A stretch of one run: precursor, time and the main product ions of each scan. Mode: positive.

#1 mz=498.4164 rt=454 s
(153.0035 16%); (155.0191 17%); (171.0141 100%); (194.0307 5%); (221.1022 6%); (223.1181 14%); (239.1131 34%); (391.3060 21%); (475.4001 32%)

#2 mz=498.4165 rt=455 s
(137.0084 3%); (153.0035 15%); (155.0193 18%); (171.0141 100%); (194.0302 4%); (221.1026 6%); (223.1181 13%); (239.1132 36%); (391.3061 20%); (475.4004 32%)

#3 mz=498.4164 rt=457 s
(153.0036 19%); (155.0191 17%); (171.0141 100%); (194.0302 5%); (221.1023 6%); (223.1184 14%); (239.1131 36%); (391.3060 20%); (475.4003 34%)

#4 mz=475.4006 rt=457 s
(118.0502 11%); (135.0800 6%); (153.0040 19%); (155.0188 17%); (171.0143 100%); (221.1025 9%); (223.1181 21%); (239.1128 46%); (391.3055 37%); (475.4009 53%)

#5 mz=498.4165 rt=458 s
(153.0036 18%); (155.0192 20%); (171.0141 100%); (194.0302 4%); (221.1027 7%); (223.1181 13%); (239.1132 34%); (391.3062 20%); (475.4002 32%)

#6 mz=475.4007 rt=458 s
(153.0038 17%); (155.0195 15%); (171.0142 100%); (221.1024 6%); (223.1177 15%); (239.1130 33%); (391.3046 21%); (393.2452 21%); (411.2572 21%); (475.4005 48%)

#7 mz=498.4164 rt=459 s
(153.0036 18%); (155.0192 18%); (171.0141 100%); (194.0303 4%); (221.1025 7%); (223.1183 14%); (239.1132 35%); (391.3061 21%); (475.4003 33%)

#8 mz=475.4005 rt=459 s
(153.0037 18%); (155.0196 15%); (171.0141 100%); (223.1181 14%); (239.1138 43%); (313.1462 13%); (391.3055 26%); (393.2454 70%); (411.2559 72%); (475.3989 49%)

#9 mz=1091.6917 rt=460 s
(174.9691 6%); (392.2485 7%); (393.2452 92%); (411.2559 100%); (434.2729 12%); (453.2665 34%); (483.2774 6%); (513.2889 7%); (555.2962 7%); (573.3093 81%)

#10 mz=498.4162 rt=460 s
(153.0035 17%); (155.0191 18%); (171.0141 100%); (194.0302 5%); (221.1026 7%); (223.1182 15%); (239.1131 34%); (391.3060 19%); (475.4002 32%)

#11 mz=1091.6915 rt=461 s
(174.9695 7%); (393.2451 89%); (411.2560 100%); (434.2722 12%); (453.2663 35%); (483.2746 6%); (513.2872 8%); (555.2960 7%); (572.3116 5%); (573.3093 92%)

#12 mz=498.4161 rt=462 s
(153.0036 17%); (155.0192 19%); (171.0141 100%); (194.0304 4%); (221.1025 6%); (223.1182 14%); (239.1131 34%); (391.3063 19%); (475.4002 31%)

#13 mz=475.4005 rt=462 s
(135.0807 40%); (153.0033 18%); (171.0141 100%); (191.1072 20%); (194.1155 34%); (239.1130 44%); (391.3067 24%); (393.2451 47%); (411.2561 41%); (475.4005 55%)

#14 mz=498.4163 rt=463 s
(137.0085 3%); (153.0035 19%); (155.0191 19%); (171.0141 100%); (194.0301 5%); (221.1026 7%); (223.1182 14%); (239.1131 36%); (391.3061 23%); (475.4001 33%)

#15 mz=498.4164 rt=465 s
(153.0035 19%); (155.0192 19%); (171.0141 100%); (194.0302 5%); (221.1025 7%); (223.1182 14%); (239.1131 34%); (391.3061 20%); (407.3012 3%); (475.4002 31%)

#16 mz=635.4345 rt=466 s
(163.0728 25%); (177.0885 100%); (179.1042 32%); (193.1199 30%); (207.0992 42%); (209.1146 11%); (223.1304 74%); (239.1251 12%); (253.1409 49%); (255.1563 7%)

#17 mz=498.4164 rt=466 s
(153.0036 17%); (155.0192 18%); (171.0141 100%); (194.0303 5%); (221.1026 7%); (223.1182 14%); (239.1131 36%); (391.3061 21%); (475.4002 33%)

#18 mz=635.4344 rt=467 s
(131.1070 6%); (163.0728 21%); (177.0885 100%); (179.1042 32%); (193.1198 33%); (207.0991 38%); (209.1150 11%); (223.1304 75%); (239.1253 21%); (253.1409 38%)

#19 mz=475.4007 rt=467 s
(153.0031 12%); (155.0191 15%); (171.0141 73%); (221.1020 9%); (223.1185 19%); (239.1131 49%); (391.3062 29%); (407.3017 5%); (457.3883 5%); (475.4004 100%)

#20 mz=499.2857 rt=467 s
(153.0035 6%); (155.0190 5%); (171.0141 26%); (172.0139 8%); (239.1129 7%); (240.1147 6%); (392.3085 6%); (467.2595 2%); (476.4020 12%); (499.2856 100%)

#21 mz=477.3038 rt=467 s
(177.0885 62%); (207.0991 100%); (223.1306 4%); (253.1409 29%); (283.1516 42%); (301.0710 29%); (329.1934 24%)

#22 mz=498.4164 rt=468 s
(153.0035 17%); (155.0191 18%); (171.0141 100%); (194.0300 4%); (221.1025 9%); (223.1182 22%); (239.1131 52%); (391.3061 35%); (457.3891 5%); (475.4001 86%)

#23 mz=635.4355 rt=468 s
(131.1070 7%); (163.0729 17%); (177.0886 100%); (179.1042 35%); (193.1198 27%); (207.0993 35%); (223.1305 81%); (239.1252 38%); (253.1407 25%); (285.1673 7%)

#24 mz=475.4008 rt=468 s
(153.0033 15%); (155.0191 16%); (171.0141 100%); (177.0883 6%); (194.0298 6%); (221.1032 6%); (223.1178 14%); (239.1134 44%); (391.3053 21%); (475.4003 52%)

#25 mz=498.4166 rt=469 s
(153.0035 17%); (155.0192 18%); (171.0141 100%); (194.0302 5%); (221.1025 7%); (223.1183 14%); (239.1131 37%); (391.3061 21%); (475.4002 35%)

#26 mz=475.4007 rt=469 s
(153.0034 13%); (155.0193 11%); (171.0141 62%); (177.0885 100%); (207.0991 68%); (239.1130 29%); (253.1408 40%); (283.1519 14%); (391.3058 18%); (475.4005 38%)

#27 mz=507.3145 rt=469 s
(177.0885 49%); (207.0990 100%); (223.1300 6%); (253.1409 66%); (283.1515 69%); (301.1626 8%); (329.1933 24%); (359.1535 3%); (369.2251 4%)

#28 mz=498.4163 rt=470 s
(153.0035 19%); (155.0191 18%); (171.0141 100%); (194.0302 5%); (221.1026 7%); (223.1182 14%); (239.1131 37%); (391.3060 20%); (407.3011 3%); (475.4001 33%)

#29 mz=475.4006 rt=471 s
(153.0035 11%); (155.0193 18%); (171.0141 100%); (177.0885 25%); (207.0993 21%); (223.1168 12%); (239.1127 33%); (253.1417 11%); (391.3067 23%); (475.4006 53%)

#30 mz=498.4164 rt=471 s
(153.0035 17%); (155.0192 18%); (171.0142 100%); (194.0302 4%); (221.1025 6%); (223.1182 15%); (239.1132 37%); (391.3062 21%); (475.4003 33%)

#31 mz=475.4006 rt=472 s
(153.0035 19%); (155.0195 16%); (171.0141 100%); (177.0884 8%); (194.0306 4%); (221.1030 9%); (223.1179 20%); (239.1132 45%); (391.3065 25%); (475.4004 59%)

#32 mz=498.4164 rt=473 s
(153.0035 18%); (155.0192 18%); (171.0141 100%); (194.0303 5%); (221.1026 7%); (223.1183 15%); (239.1131 35%); (391.3061 20%); (475.4002 31%)

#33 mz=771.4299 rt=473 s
(184.0736 58%); (191.1072 16%); (325.1411 15%); (513.2623 18%); (545.2499 100%); (557.2505 31%); (559.2674 15%); (589.2767 22%); (591.2914 34%); (621.3038 29%)

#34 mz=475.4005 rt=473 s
(153.0036 18%); (155.0190 18%); (171.0141 100%); (221.1025 8%); (223.1167 16%); (239.1132 37%); (391.3075 22%); (407.3008 5%); (431.2440 5%); (475.4007 54%)

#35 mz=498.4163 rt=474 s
(153.0035 17%); (155.0191 18%); (171.0141 100%); (194.0302 5%); (221.1026 7%); (223.1182 15%); (239.1131 35%); (391.3060 20%); (475.4002 33%)

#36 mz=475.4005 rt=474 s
(153.0039 14%); (155.0192 15%); (171.0141 100%); (177.0883 19%); (207.0992 22%); (223.1174 17%); (239.1130 45%); (281.1357 8%); (391.3058 25%); (475.4011 58%)

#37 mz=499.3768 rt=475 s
(153.0036 10%); (155.0192 10%); (171.0141 57%); (172.0139 22%); (223.1179 10%); (239.1132 22%); (240.1144 19%); (392.3083 22%); (476.4027 60%); (499.3763 100%)

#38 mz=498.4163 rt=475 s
(153.0035 19%); (155.0192 17%); (171.0141 100%); (194.0302 5%); (221.1024 9%); (223.1182 21%); (239.1131 52%); (391.3060 33%); (457.3892 5%); (475.4002 77%)

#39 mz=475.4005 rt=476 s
(153.0034 15%); (155.0195 16%); (171.0141 100%); (177.0884 11%); (207.0991 8%); (223.1180 17%); (239.1131 37%); (337.2742 16%); (391.3069 23%); (475.4009 54%)

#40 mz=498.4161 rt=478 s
(153.0035 19%); (155.0192 18%); (171.0141 100%); (221.1025 9%); (223.1183 22%); (239.1131 53%); (391.3061 33%); (438.2908 5%); (457.3895 6%); (475.4003 76%)

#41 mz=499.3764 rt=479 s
(153.0035 19%); (155.0192 19%); (171.0141 100%); (172.0139 39%); (223.1178 10%); (239.1131 28%); (240.1143 20%); (392.3084 22%); (476.4028 43%); (499.3784 25%)

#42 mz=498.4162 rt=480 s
(153.0035 19%); (155.0192 18%); (171.0141 100%); (221.1024 9%); (223.1182 23%); (239.1130 53%); (391.3060 36%); (438.2911 19%); (457.3898 6%); (475.4001 86%)

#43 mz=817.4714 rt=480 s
(173.0963 11%); (177.0885 68%); (191.1069 67%); (207.0992 100%); (235.1326 17%); (253.1410 38%); (283.1516 46%); (329.1938 21%); (559.2664 17%); (591.2927 17%)

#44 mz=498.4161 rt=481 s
(153.0035 18%); (155.0191 19%); (171.0141 100%); (194.0303 5%); (221.1025 10%); (223.1182 23%); (239.1131 52%); (391.3060 36%); (438.2912 33%); (475.4002 83%)

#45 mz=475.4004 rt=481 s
(153.0036 16%); (155.0193 18%); (171.0141 100%); (194.1151 14%); (223.1185 18%); (239.1131 38%); (337.2736 40%); (391.3069 24%); (397.2952 13%); (475.4010 60%)

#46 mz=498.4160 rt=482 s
(153.0035 18%); (155.0191 13%); (171.0141 72%); (221.1025 6%); (223.1183 16%); (239.1130 40%); (391.3060 26%); (437.2868 9%); (438.2912 100%); (475.4002 60%)

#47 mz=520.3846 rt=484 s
(163.0726 22%); (177.0888 11%); (207.0973 7%); (209.1149 24%); (210.1187 7%); (239.1258 8%); (263.2366 11%); (285.1660 7%); (337.2736 100%); (397.2942 32%)

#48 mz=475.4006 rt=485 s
(153.0036 10%); (155.0195 7%); (171.0142 53%); (194.1154 100%); (223.1176 8%); (239.1128 22%); (337.2741 45%); (391.3055 12%); (397.2954 16%); (475.3994 28%)

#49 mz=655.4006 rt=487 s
(177.0883 2%); (477.2774 2%); (509.3064 49%); (595.3792 34%); (655.3995 100%)

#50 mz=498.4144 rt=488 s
(153.0035 21%); (155.0192 15%); (171.0141 79%); (221.1022 7%); (223.1182 20%); (239.1130 47%); (391.3058 30%); (437.2874 9%); (438.2911 100%); (475.4001 68%)

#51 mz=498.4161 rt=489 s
(153.0034 18%); (155.0191 18%); (171.0141 100%); (221.1025 10%); (223.1181 23%); (239.1130 53%); (391.3059 35%); (438.2906 7%); (457.3896 5%); (475.4001 84%)

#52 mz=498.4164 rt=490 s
(153.0035 18%); (155.0192 19%); (171.0141 100%); (194.0302 6%); (221.1026 7%); (223.1182 16%); (239.1131 39%); (391.3060 22%); (475.4002 34%)

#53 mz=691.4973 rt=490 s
(59.0500 4%); (131.1069 6%); (177.0885 100%); (193.1199 67%); (207.0991 31%); (223.1304 91%); (253.1408 40%); (265.1766 5%); (269.1721 17%); (295.1882 19%)

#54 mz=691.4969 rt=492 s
(131.1068 4%); (177.0885 100%); (193.1199 64%); (207.0992 28%); (223.1304 87%); (253.1409 29%); (265.1777 5%); (269.1721 14%); (295.1879 19%); (341.2309 4%)

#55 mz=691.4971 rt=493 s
(131.1068 4%); (177.0885 100%); (193.1199 69%); (207.0992 30%); (223.1304 82%); (253.1409 24%); (265.1773 5%); (269.1721 11%); (295.1881 20%); (341.2297 3%)

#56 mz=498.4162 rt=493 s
(153.0035 18%); (155.0192 18%); (171.0141 100%); (194.0302 5%); (221.1024 7%); (223.1181 16%); (239.1130 36%); (391.3060 21%); (475.4002 33%)

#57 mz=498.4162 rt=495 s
(137.0087 3%); (153.0036 18%); (155.0192 17%); (171.0141 100%); (194.0303 5%); (221.1025 6%); (223.1182 16%); (239.1131 36%); (391.3060 21%); (475.4003 32%)

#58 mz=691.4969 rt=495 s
(131.1070 4%); (177.0885 100%); (193.1199 71%); (207.0990 32%); (223.1304 80%); (253.1411 17%); (265.1773 6%); (269.1723 7%); (295.1881 20%); (481.2551 4%)

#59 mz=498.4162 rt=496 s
(153.0036 17%); (155.0192 18%); (171.0141 100%); (194.0303 5%); (221.1025 6%); (223.1182 14%); (239.1132 36%); (391.3061 21%); (475.4003 33%)

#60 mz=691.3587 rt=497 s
(177.0886 19%); (193.1196 13%); (207.0991 6%); (223.1304 16%); (233.0914 3%); (295.1880 4%); (481.2568 21%); (499.2665 3%); (635.2949 5%); (691.3582 100%)

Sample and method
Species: Harpagophytum procumbens
Mass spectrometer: Orbitrap Fusion
Setting: botanical garden, adult live plants
Material: stem
Project: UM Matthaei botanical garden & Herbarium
